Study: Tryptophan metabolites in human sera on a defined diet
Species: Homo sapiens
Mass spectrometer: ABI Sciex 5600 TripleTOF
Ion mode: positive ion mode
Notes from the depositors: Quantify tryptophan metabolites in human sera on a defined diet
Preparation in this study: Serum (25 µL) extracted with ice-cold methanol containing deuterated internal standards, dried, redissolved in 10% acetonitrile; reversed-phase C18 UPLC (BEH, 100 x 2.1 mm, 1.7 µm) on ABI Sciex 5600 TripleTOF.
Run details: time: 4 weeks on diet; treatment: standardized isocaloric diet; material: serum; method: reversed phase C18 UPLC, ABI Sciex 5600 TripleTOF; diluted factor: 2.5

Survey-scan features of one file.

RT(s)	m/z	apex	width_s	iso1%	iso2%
584	258.915	1.4e2	34	-	-
584	163.091	1.2e2	25	-	-
584	258.127	1.2e2	14	-	-
584	128.082	9.6e1	53	-	-
584	172.995	8.8e1	48	-	-
584	233.141	7.0e1	30	-	-
587	269.166	3.2e2	12	-	-
587	323.185	8.5e1	53	-	-
587	155.095	8.2e1	16	-	-
587	155.018	7.6e1	60	-	-
587	183.157	5.9e1	16	-	-
589	208.966	3.2e2	67	-	-
589	113.973	3.1e2	16	-	-
589	191.126	1.9e2	16	-	-
589	132.016	1.3e2	53	-	-
589	257.164	1.3e2	23	-	-
591	367.312	1.4e2	18	-	-
593	343.191	4.9e2	23	-	-
593	139.125	4.8e2	9	-	-
593	389.299	4.2e2	11	-	-
593	121.111	3.1e2	9	-	-
593	274.125	3.1e2	25	-	-
593	108.090	2.9e2	62	-	-
593	366.183	2.7e2	14	-	-
593	211.157	2.3e2	25	-	-
593	239.116	2.2e2	62	-	-
593	156.981	2.1e2	108	-	-
593	122.975	2.0e2	11	-	-
593	128.982	1.9e2	25	-	-
593	104.018	1.9e2	16	-	-
593	301.110	1.8e2	14	-	-
593	225.281	1.8e2	9	-	-
593	125.997	1.7e2	23	-	-
593	277.173	1.6e2	44	-	-
593	337.203	1.6e2	18	-	-
593	167.934	1.6e2	28	-	-
593	137.074	1.5e2	37	-	-
593	133.112	1.5e2	18	-	-
593	430.350	1.5e2	28	-	-
593	175.995	1.3e2	34	-	-
593	207.122	1.2e2	25	-	-
593	167.124	1.1e2	34	-	-
593	341.195	1.0e2	18	-	-
593	171.013	7.4e1	30	-	-
593	172.009	5.6e1	14	-	-
596	224.189	6.2e2	9	-	-
596	223.124	7.7e1	16	-	-
596	132.114	4.7e1	39	-	-
600	97.969	3.2e2	18	-	-
600	107.094	2.6e2	9	-	-
600	373.231	2.4e2	16	-	-
600	417.261	2.2e2	18	-	-
600	269.205	1.3e2	39	-	-
600	93.077	7.1e1	34	-	-
600	156.118	5.3e1	23	-	-
603	135.130	4.9e2	7	-	-
603	253.172	3.8e2	14	-	-
603	315.215	3.7e2	30	-	-
603	300.180	2.8e2	16	-	-
603	114.981	2.6e2	48	-	-
603	168.121	2.0e2	11	-	-
603	163.129	1.9e2	12	-	-
603	336.170	1.7e2	48	-	-
603	293.171	1.6e2	14	-	-
603	231.130	1.5e2	23	-	-
603	167.088	1.3e2	25	-	-
603	171.098	1.2e2	21	-	-
603	97.073	9.3e1	14	-	-
605	98.969	6.3e2	69	-	-
605	285.250	3.6e2	12	-	-
605	413.267	3.3e2	14	-	-
605	371.358	2.2e2	34	-	-
605	353.359	1.7e2	99	-	-
605	274.122	1.6e2	18	-	-
605	53.847	1.1e2	129	-	-
605	138.992	1.1e2	53	-	-
605	249.176	8.6e1	23	-	-
605	103.965	7.6e1	44	-	-
607	477.362	2.5e2	21	-	-
607	305.192	1.5e2	34	-	-
607	91.511	8.1e1	18	-	-
607	175.129	7.5e1	18	-	-
607	99.053	6.6e1	14	-	-
610	355.252	5.3e2	14	-	-
610	267.187	2.6e2	25	-	-
610	353.239	2.1e2	28	-	-
610	366.269	1.9e2	25	-	-
610	213.173	1.5e2	18	-	-
612	267.153	5.4e2	21	17	-
612	126.975	4.2e2	85	-	-
612	455.379	3.3e2	14	-	-
612	369.235	2.6e2	18	-	-
612	395.377	1.4e2	32	-	-
612	158.097	1.4e2	16	-	-
612	172.994	1.1e2	23	-	-
612	348.252	9.0e1	14	-	-
612	347.222	7.5e1	23	-	-
614	375.281	6.2e2	18	-	-
614	353.291	2.9e2	14	-	-
614	279.126	2.8e2	14	-	-
614	419.368	1.7e2	28	-	-
614	123.066	1.5e2	32	-	-
614	297.204	1.1e2	11	-	-
614	253.209	1.0e2	28	-	-
616	276.264	4.5e2	21	-	-
616	371.146	4.4e2	9	-	-
616	129.080	2.6e2	9	-	-
616	425.228	2.3e2	16	-	-
616	155.096	2.3e2	18	-	-
616	297.165	2.2e2	21	-	-
616	150.142	1.9e2	64	-	-
616	381.325	1.8e2	37	-	-
616	102.100	1.6e2	39	-	-
616	194.100	1.3e2	18	-	-
616	141.104	8.0e1	41	-	-
619	151.089	2.8e2	18	-	-
619	351.222	1.7e2	34	-	-
619	374.267	1.6e2	12	-	-
619	328.286	1.1e2	37	-	-
619	257.166	7.9e1	14	-	-
621	334.275	5.3e2	25	-	-
621	273.200	5.1e2	16	-	-
621	219.198	4.1e2	18	-	-
621	313.180	3.0e2	80	-	-
621	223.157	2.7e2	23	-	-
621	413.316	2.4e2	28	-	-
621	499.408	2.3e2	12	-	-
621	200.094	2.0e2	21	-	-
621	327.117	1.9e2	12	-	-
621	383.211	1.9e2	18	-	-
621	169.105	1.7e2	18	-	-
621	209.176	1.7e2	34	-	-
621	203.074	1.6e2	28	-	-
621	465.502	1.6e2	18	-	-
621	101.950	1.1e2	48	-	-
621	351.344	1.1e2	103	-	-
621	191.124	1.1e2	16	-	-
621	250.206	1.0e2	37	-	-
621	153.107	9.8e1	34	-	-
621	158.133	9.0e1	25	-	-
621	239.262	8.8e1	46	-	-
621	185.112	8.7e1	37	-	-
621	298.172	8.6e1	16	-	-
621	109.074	8.3e1	37	-	-
621	139.088	7.5e1	30	-	-
623	129.066	4.2e2	9	-	-
623	207.158	2.8e2	14	-	-
623	319.186	2.5e2	16	-	-
623	383.338	2.3e2	51	-	-
623	293.170	2.2e2	23	-	-
623	299.175	1.7e2	37	-	-
623	339.218	1.6e2	28	-	-
623	101.068	1.5e2	14	-	-
623	301.180	1.2e2	9	-	-
623	323.223	1.2e2	23	-	-
623	359.251	1.0e2	11	-	-
623	167.160	1.0e2	16	-	-
623	363.224	7.6e1	21	-	-
623	303.178	6.7e1	18	-	-
626	254.202	5.8e2	16	-	-
626	373.263	4.9e2	18	-	-
626	179.161	4.2e2	14	-	-
626	305.192	3.7e2	9	-	-
626	253.170	3.4e2	18	-	-
626	161.148	3.4e2	14	-	-
626	427.282	2.8e2	16	-	-
626	270.307	2.1e2	11	-	-
626	187.116	1.8e2	21	-	-
626	136.125	1.7e2	41	-	-
626	293.209	1.4e2	14	-	-
626	70.996	1.1e2	64	-	-
626	165.108	1.1e2	51	-	-
628	236.966	2.1e2	44	-	-
628	199.119	1.3e2	28	-	-
628	163.092	1.2e2	69	-	-
628	269.209	1.2e2	16	-	-
628	399.248	1.1e2	18	-	-
628	133.114	1.1e2	25	-	-
628	119.096	1.1e2	21	-	-
628	74.065	7.3e1	145	-	-
630	309.205	4.8e2	16	-	-
630	126.975	3.5e2	16	-	-
630	368.285	3.1e2	28	-	-
630	431.315	1.6e2	18	-	-
630	351.275	1.5e2	9	-	-
630	311.222	1.5e2	23	-	-
630	306.242	1.4e2	12	-	-
630	179.124	1.3e2	32	-	-
630	412.337	1.3e2	14	-	-
630	145.063	1.1e2	18	-	-
633	80.055	4.5e2	51	-	-
633	193.142	2.4e2	14	-	-
633	417.296	2.4e2	14	-	-
633	97.973	1.7e2	51	-	-
633	387.282	1.6e2	41	-	-
633	342.321	1.4e2	18	-	-
633	213.136	1.3e2	23	-	-
633	209.139	1.1e2	32	-	-
633	364.255	1.1e2	18	-	-
633	147.129	1.1e2	71	-	-
633	222.173	9.1e1	18	-	-
633	123.109	5.9e1	21	-	-
635	356.257	5.6e2	14	-	-
635	211.154	3.8e2	9	-	-
635	127.051	2.3e2	30	-	-
635	140.082	2.0e2	67	-	-
635	252.189	1.9e2	16	-	-
635	183.157	1.9e2	32	-	-
635	365.237	1.7e2	14	-	-
635	126.068	1.7e2	21	-	-
635	145.968	1.6e2	23	-	-
635	128.982	1.6e2	39	-	-
635	251.192	1.2e2	39	-	-
635	355.112	1.1e2	16	-	-
635	132.016	7.0e1	23	-	-
637	131.980	7.7e1	34	-	-
637	207.087	6.9e1	11	-	-
639	321.205	5.7e2	21	-	-
639	332.259	3.6e2	21	-	-
639	292.260	2.9e2	23	-	-
639	239.189	2.6e2	23	-	-
639	310.276	2.5e2	9	-	-
639	281.206	2.2e2	23	-	-
639	302.175	2.0e2	25	-	-
639	366.179	1.9e2	34	-	-
639	389.259	1.8e2	16	-	-
639	172.151	1.4e2	18	-	-
639	129.081	1.4e2	12	-	-
639	441.304	1.4e2	14	-	-
639	195.159	1.2e2	44	-	-
639	157.100	1.1e2	14	-	-
639	137.071	1.0e2	12	-	-
639	167.123	9.9e1	74	-	-
639	123.127	8.9e1	55	-	-
642	413.266	3.4e2	32	-	-
642	325.236	9.3e1	12	-	-
644	173.095	5.1e2	14	-	-
644	124.098	4.6e2	30	-	-
644	169.105	3.7e2	16	-	-
644	240.222	3.6e2	14	-	-
644	149.107	3.5e2	16	-	-
644	366.270	3.5e2	18	-	-
644	97.964	3.3e2	14	-	-
644	294.279	3.1e2	23	-	-
644	234.116	3.0e2	23	-	-
644	155.094	2.9e2	14	-	-
644	99.976	2.9e2	60	-	-
644	463.341	2.8e2	30	-	-
644	173.149	2.4e2	16	-	-
644	291.191	1.8e2	16	-	-
644	94.072	1.6e2	25	-	-
644	323.184	1.6e2	46	-	-
644	144.116	1.2e2	55	-	-
644	144.080	1.2e2	23	-	-
644	86.104	9.6e1	16	-	-
644	73.949	6.7e1	25	-	-
646	261.139	5.3e2	21	-	-
646	235.123	9.7e1	34	-	-
649	135.092	4.2e2	9	-	-
649	107.094	3.4e2	14	-	-
649	153.106	3.0e2	9	-	-
649	81.075	2.4e2	16	-	-
649	203.165	1.7e2	7	-	-
651	299.178	2.9e2	23	-	-
651	201.075	2.4e2	28	-	-
651	327.115	1.8e2	46	-	-
651	218.130	1.4e2	16	-	-
651	360.252	9.2e1	28	-	-
658	53.016	3.5e2	32	-	-
658	370.235	2.7e2	32	-	-
658	425.265	2.4e2	30	-	-
658	279.125	1.8e2	51	-	-
658	382.269	1.8e2	21	-	-
658	129.065	7.4e1	28	-	-
658	103.964	6.0e1	25	-	-
660	403.273	6.4e2	14	-	-
660	149.038	5.2e2	32	-	-
660	136.074	5.1e2	37	-	-
660	126.974	5.0e2	21	-	-
660	371.145	4.6e2	14	-	-
660	367.253	4.5e2	14	-	-
660	332.257	4.3e2	25	-	-
660	237.175	4.2e2	9	-	-
660	130.062	3.5e2	18	-	-
660	186.975	3.1e2	16	-	-
660	329.233	3.1e2	18	-	-
660	373.263	3.0e2	14	-	-
660	190.952	2.9e2	12	-	-
660	342.820	2.6e2	25	-	-
660	95.092	2.6e2	9	-	-
660	311.217	2.5e2	14	-	-
660	239.116	2.4e2	37	-	-
660	387.248	2.4e2	14	-	-
660	339.305	2.4e2	25	-	-
660	330.238	2.4e2	14	-	-
660	293.207	2.3e2	16	-	-
660	392.334	2.3e2	90	-	-
660	393.343	2.3e2	34	-	-
660	269.170	2.2e2	21	-	-
660	90.514	2.2e2	39	-	-
660	237.137	1.8e2	23	-	-
660	337.200	1.8e2	16	-	-
660	123.066	1.7e2	9	-	-
660	429.424	1.6e2	21	-	-
660	223.156	1.6e2	18	-	-
660	365.238	1.5e2	21	-	-
660	253.209	1.4e2	41	-	-
660	325.239	1.4e2	37	-	-
660	276.263	1.4e2	18	-	-
660	179.125	1.4e2	16	-	-
660	184.091	1.3e2	23	-	-
660	395.251	1.3e2	23	-	-
660	225.281	1.3e2	18	-	-
660	267.151	9.6e1	16	-	-
660	101.971	9.2e1	16	-	-
660	371.281	8.8e1	16	-	-
662	313.179	5.8e2	21	-	-
662	315.216	4.5e2	14	-	-
662	355.306	2.5e2	21	-	-
662	409.232	1.6e2	18	-	-
662	263.155	1.0e2	21	-	-
662	268.134	9.0e1	41	-	-
662	239.262	8.6e1	53	-	-
662	199.117	7.4e1	21	-	-
662	157.982	6.5e1	28	-	-
665	350.272	4.8e2	21	-	-
665	430.349	3.6e2	23	-	-
665	374.318	2.5e2	9	-	-
667	299.267	3.7e2	23	-	-
667	427.244	2.7e2	21	-	-
667	324.216	2.2e2	16	-	-
667	395.378	1.7e2	9	-	-
667	366.266	1.7e2	12	-	-
667	372.150	1.3e2	34	-	-
667	367.214	1.2e2	21	-	-
667	337.238	9.2e1	16	-	-
669	199.154	4.1e2	21	-	-
669	192.159	3.9e2	7	-	-
669	413.316	3.2e2	32	-	-
669	419.280	2.4e2	21	-	-
669	447.344	2.1e2	16	-	-
669	465.500	1.3e2	21	-	-
669	366.183	1.3e2	44	-	-
669	342.138	9.2e1	25	-	-
669	360.283	8.7e1	18	-	-
669	181.141	6.7e1	18	-	-
672	373.318	6.3e2	16	-	-
672	271.183	1.4e2	32	-	-
672	331.243	1.4e2	14	-	-
672	335.274	1.3e2	32	-	-
672	323.281	1.2e2	14	-	-
672	353.359	1.1e2	23	-	-
672	230.171	9.0e1	30	-	-
672	281.166	7.5e1	18	-	-
674	427.280	5.6e2	16	-	-
674	311.183	3.4e2	11	-	-
674	348.256	2.0e2	32	-	-
674	237.172	1.6e2	14	-	-
674	308.253	1.3e2	25	-	-
674	381.322	1.1e2	34	-	-
674	384.345	1.1e2	44	-	-
674	324.159	1.0e2	30	-	-
674	409.267	8.7e1	14	-	-
676	213.171	6.2e2	11	-	-
676	235.158	5.7e2	14	-	-
676	253.169	3.9e2	7	-	-
676	251.154	2.9e2	11	-	-
676	464.344	2.2e2	18	-	-
676	277.170	1.8e2	16	-	-
676	266.202	1.8e2	21	-	-
676	156.982	1.8e2	7	-	-
676	439.282	1.7e2	21	-	-
676	209.137	1.6e2	16	-	-
676	277.248	1.5e2	28	-	-
676	301.179	1.4e2	21	-	-
676	395.215	1.4e2	23	-	-
676	149.108	1.4e2	23	-	-
676	90.513	1.3e2	7	-	-
679	353.235	6.2e2	14	-	-
679	265.172	5.7e2	14	-	-
679	313.237	2.7e2	16	-	-
679	366.270	2.1e2	18	-	-
679	293.172	1.3e2	28	-	-
679	335.223	1.2e2	30	-	-
679	56.968	7.7e1	34	-	-
681	292.260	2.0e2	28	-	-
681	269.207	1.3e2	21	-	-
681	113.044	9.0e1	25	-	-
685	355.151	1.9e2	44	-	-
685	358.328	1.8e2	23	-	-
685	478.349	1.5e2	21	-	-
688	433.330	3.3e2	21	-	-
690	367.312	4.3e2	14	-	-
690	278.278	4.1e2	16	-	-
690	299.175	4.1e2	11	-	-
690	423.251	3.6e2	14	-	-
690	235.193	3.4e2	11	-	-
690	261.179	2.7e2	14	-	-
690	277.176	2.4e2	21	-	-
690	327.116	1.8e2	16	-	-
